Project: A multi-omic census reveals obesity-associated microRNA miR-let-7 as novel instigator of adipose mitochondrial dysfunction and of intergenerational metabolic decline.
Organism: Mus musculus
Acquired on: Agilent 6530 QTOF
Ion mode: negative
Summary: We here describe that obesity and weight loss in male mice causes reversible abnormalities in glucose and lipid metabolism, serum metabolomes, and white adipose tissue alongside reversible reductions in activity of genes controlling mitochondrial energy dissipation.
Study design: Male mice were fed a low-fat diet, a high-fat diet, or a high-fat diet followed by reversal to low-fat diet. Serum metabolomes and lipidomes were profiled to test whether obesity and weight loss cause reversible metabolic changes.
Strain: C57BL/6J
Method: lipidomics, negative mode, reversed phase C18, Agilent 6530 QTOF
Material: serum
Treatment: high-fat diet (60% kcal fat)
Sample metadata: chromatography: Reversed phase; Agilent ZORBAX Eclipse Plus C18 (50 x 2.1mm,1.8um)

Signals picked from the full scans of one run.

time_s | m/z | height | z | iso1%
546 | 421.159 | 1.8e3 | - | -
547 | 305.218 | 2.7e3 | - | -
547 | 160.063 | 1.3e3 | - | -
548 | 101.004 | 2.1e3 | - | -
548 | 367.002 | 1.4e3 | - | -
548 | 239.002 | 1.1e3 | - | -
549 | 288.017 | 1.8e3 | - | -
549 | 138.022 | 1.3e3 | - | -
549 | 203.030 | 1.7e3 | - | -
549 | 219.011 | 1.3e3 | - | -
549 | 181.068 | 1.3e3 | - | -
550 | 269.089 | 1.9e3 | - | -
550 | 520.966 | 1.4e3 | - | -
550 | 146.971 | 1.2e3 | - | -
550 | 422.997 | 1.2e3 | - | -
550 | 365.033 | 1.9e3 | - | -
550 | 487.306 | 1.1e3 | - | -
551 | 225.017 | 1.5e3 | - | -
552 | 179.059 | 1.5e3 | - | -
552 | 203.102 | 1.2e3 | - | -
553 | 403.007 | 2.4e3 | - | -
553 | 753.715 | 1.6e3 | - | -
553 | 337.233 | 1.4e3 | - | -
553 | 560.993 | 1.2e3 | - | -
553 | 138.024 | 1.2e3 | - | -
553 | 101.000 | 2.1e3 | - | -
553 | 805.993 | 1.7e3 | - | -
553 | 389.029 | 1.3e3 | - | -
553 | 401.135 | 1.2e3 | - | -
553 | 311.174 | 1.1e3 | - | -
554 | 879.038 | 1.1e3 | - | -
554 | 752.712 | 2.7e3 | - | -
554 | 301.009 | 1.2e3 | - | -
554 | 487.305 | 1.1e3 | - | -
555 | 397.227 | 1.4e3 | - | -
555 | 687.002 | 1.3e3 | - | -
555 | 785.704 | 1.1e3 | - | -
555 | 335.036 | 2.1e3 | - | -
555 | 739.700 | 1.5e3 | 1 | 46
555 | 836.697 | 1.4e3 | 1 | 62
555 | 720.686 | 1.2e3 | 1 | 59
555 | 301.014 | 1.2e3 | - | -
556 | 478.990 | 1.2e3 | - | -
556 | 722.702 | 2.5e3 | 1 | 48
557 | 782.722 | 3.1e3 | 1 | 57
557 | 174.007 | 1.6e3 | - | -
557 | 808.738 | 1.5e3 | 1 | 66
557 | 325.185 | 1.3e3 | - | -
557 | 238.998 | 1.2e3 | - | -
557 | 785.698 | 1.2e3 | - | -
557 | 675.022 | 1.2e3 | - | -
557 | 192.960 | 1.1e3 | - | -
557 | 225.024 | 1.7e3 | - | -
557 | 758.678 | 1.5e3 | - | -
557 | 809.736 | 1.2e3 | - | -
558 | 203.031 | 1.7e3 | - | -
558 | 233.030 | 1.2e3 | - | -
558 | 447.031 | 1.9e3 | - | -
558 | 181.071 | 1.2e3 | - | -
559 | 197.052 | 2.4e3 | - | -
560 | 489.286 | 1.6e3 | - | -
560 | 581.028 | 1.2e3 | - | -
560 | 297.085 | 1.6e3 | - | -
560 | 403.127 | 1.4e3 | - | -
560 | 198.977 | 1.3e3 | - | -
561 | 155.002 | 2.4e3 | - | -
561 | 101.005 | 2.0e3 | - | -
561 | 383.174 | 1.3e3 | - | -
561 | 195.083 | 1.2e3 | - | -
561 | 240.098 | 1.4e3 | - | -
561 | 130.947 | 1.2e3 | - | -
562 | 423.136 | 1.3e3 | - | -
562 | 560.991 | 1.2e3 | - | -
563 | 806.995 | 1.1e3 | - | -
563 | 209.007 | 2.9e3 | - | -
563 | 447.035 | 1.8e3 | - | -
563 | 181.073 | 1.2e3 | - | -
564 | 171.137 | 1.1e3 | - | -
565 | 197.965 | 1.8e3 | - | -
565 | 288.022 | 1.6e3 | - | -
565 | 179.060 | 1.6e3 | - | -
565 | 499.036 | 1.3e3 | - | -
565 | 202.989 | 1.1e3 | - | -
565 | 238.997 | 1.4e3 | - | -
566 | 447.027 | 2.0e3 | - | -
566 | 225.021 | 1.5e3 | - | -
566 | 305.218 | 2.7e3 | - | -
566 | 159.079 | 2.0e3 | - | -
567 | 301.008 | 1.4e3 | - | -
568 | 381.229 | 1.2e3 | - | -
568 | 274.965 | 1.1e3 | - | -
568 | 766.729 | 2.5e3 | 1 | 58
568 | 593.021 | 1.2e3 | - | -
568 | 499.171 | 1.2e3 | - | -
569 | 389.029 | 1.5e3 | - | -
569 | 192.960 | 1.2e3 | - | -
569 | 396.988 | 1.2e3 | - | -
569 | 301.013 | 1.3e3 | - | -
569 | 423.132 | 1.2e3 | - | -
569 | 159.111 | 1.1e3 | - | -
569 | 744.994 | 1.1e3 | - | -
570 | 752.712 | 1.5e3 | 1 | 64
570 | 101.020 | 1.5e3 | - | -
570 | 367.005 | 1.4e3 | - | -
570 | 736.715 | 1.4e3 | - | -
570 | 146.972 | 1.3e3 | - | -
570 | 401.138 | 1.2e3 | - | -
571 | 826.999 | 1.2e3 | - | -
571 | 192.963 | 1.2e3 | - | -
571 | 202.034 | 1.2e3 | - | -
571 | 225.999 | 1.1e3 | - | -
571 | 483.141 | 1.1e3 | - | -
571 | 605.004 | 1.6e3 | - | -
571 | 233.033 | 1.3e3 | - | -
572 | 796.738 | 1.5e3 | 1 | 67
572 | 352.218 | 1.1e3 | - | -
572 | 212.101 | 1.1e3 | - | -
573 | 219.009 | 1.9e3 | - | -
573 | 523.005 | 1.6e3 | - | -
573 | 403.120 | 1.3e3 | - | -
573 | 234.981 | 1.2e3 | - | -
573 | 687.010 | 1.1e3 | - | -
574 | 240.100 | 1.4e3 | - | -
574 | 499.028 | 1.2e3 | - | -
575 | 421.156 | 1.7e3 | - | -
575 | 203.031 | 1.6e3 | - | -
575 | 155.007 | 2.7e3 | - | -
575 | 438.971 | 1.6e3 | - | -
575 | 225.019 | 1.6e3 | - | -
576 | 159.080 | 2.0e3 | - | -
576 | 356.969 | 1.4e3 | - | -
576 | 364.978 | 1.3e3 | - | -
576 | 239.001 | 1.3e3 | - | -
576 | 160.062 | 1.2e3 | - | -
576 | 101.002 | 2.2e3 | - | -
576 | 138.021 | 1.2e3 | - | -
576 | 234.977 | 1.1e3 | - | -
577 | 471.027 | 1.1e3 | - | -
577 | 581.015 | 1.1e3 | - | -
577 | 482.153 | 1.8e3 | - | -
577 | 171.101 | 1.1e3 | - | -
578 | 309.180 | 1.7e3 | - | -
578 | 299.148 | 1.4e3 | - | -
578 | 499.037 | 1.4e3 | - | -
578 | 464.136 | 1.1e3 | - | -
578 | 240.981 | 1.6e3 | - | -
579 | 421.160 | 1.7e3 | - | -
579 | 181.073 | 1.3e3 | - | -
579 | 282.976 | 1.3e3 | - | -
579 | 387.239 | 1.2e3 | - | -
580 | 277.188 | 1.7e3 | - | -
580 | 202.033 | 1.2e3 | - | -
580 | 240.102 | 1.2e3 | - | -
581 | 203.028 | 1.6e3 | - | -
581 | 195.082 | 1.3e3 | - | -
581 | 155.032 | 1.7e3 | - | -
581 | 156.029 | 1.1e3 | - | -
582 | 151.001 | 1.5e3 | - | -
582 | 580.396 | 1.2e3 | - | -
582 | 138.025 | 1.2e3 | - | -
582 | 745.006 | 1.4e3 | - | -
583 | 311.167 | 1.3e3 | - | -
583 | 580.391 | 1.2e3 | - | -
583 | 181.071 | 1.2e3 | - | -
583 | 319.232 | 1.2e3 | - | -
583 | 505.004 | 1.7e3 | - | -
584 | 113.991 | 1.8e3 | - | -
584 | 341.113 | 2.1e3 | - | -
585 | 766.728 | 2.2e3 | - | -
585 | 179.060 | 1.9e3 | - | -
585 | 383.175 | 1.5e3 | - | -
585 | 864.732 | 1.2e3 | - | -
585 | 121.033 | 2.0e3 | - | -
585 | 253.034 | 2.0e3 | - | -
585 | 340.126 | 1.8e3 | - | -
585 | 234.978 | 1.3e3 | - | -
585 | 282.252 | 1.3e3 | - | -
586 | 767.732 | 1.8e3 | 1 | 31
586 | 307.029 | 1.5e3 | - | -
586 | 529.025 | 1.3e3 | - | -
586 | 731.014 | 1.2e3 | - | -
586 | 581.031 | 1.2e3 | - | -
586 | 810.753 | 2.2e3 | 1 | 59
586 | 750.733 | 2.1e3 | 1 | 52
586 | 466.311 | 1.3e3 | - | -
586 | 465.016 | 1.3e3 | - | -
586 | 303.003 | 1.2e3 | - | -
586 | 456.024 | 1.1e3 | - | -
587 | 449.003 | 2.2e3 | - | -
587 | 225.996 | 1.1e3 | - | -
587 | 139.008 | 1.1e3 | - | -
587 | 195.085 | 1.1e3 | - | -
588 | 155.003 | 2.9e3 | - | -
588 | 605.005 | 1.6e3 | - | -
588 | 403.124 | 1.4e3 | - | -
588 | 367.007 | 1.4e3 | - | -
588 | 179.062 | 1.4e3 | - | -
588 | 397.227 | 1.2e3 | - | -
588 | 233.033 | 1.2e3 | - | -
588 | 160.063 | 1.2e3 | - | -
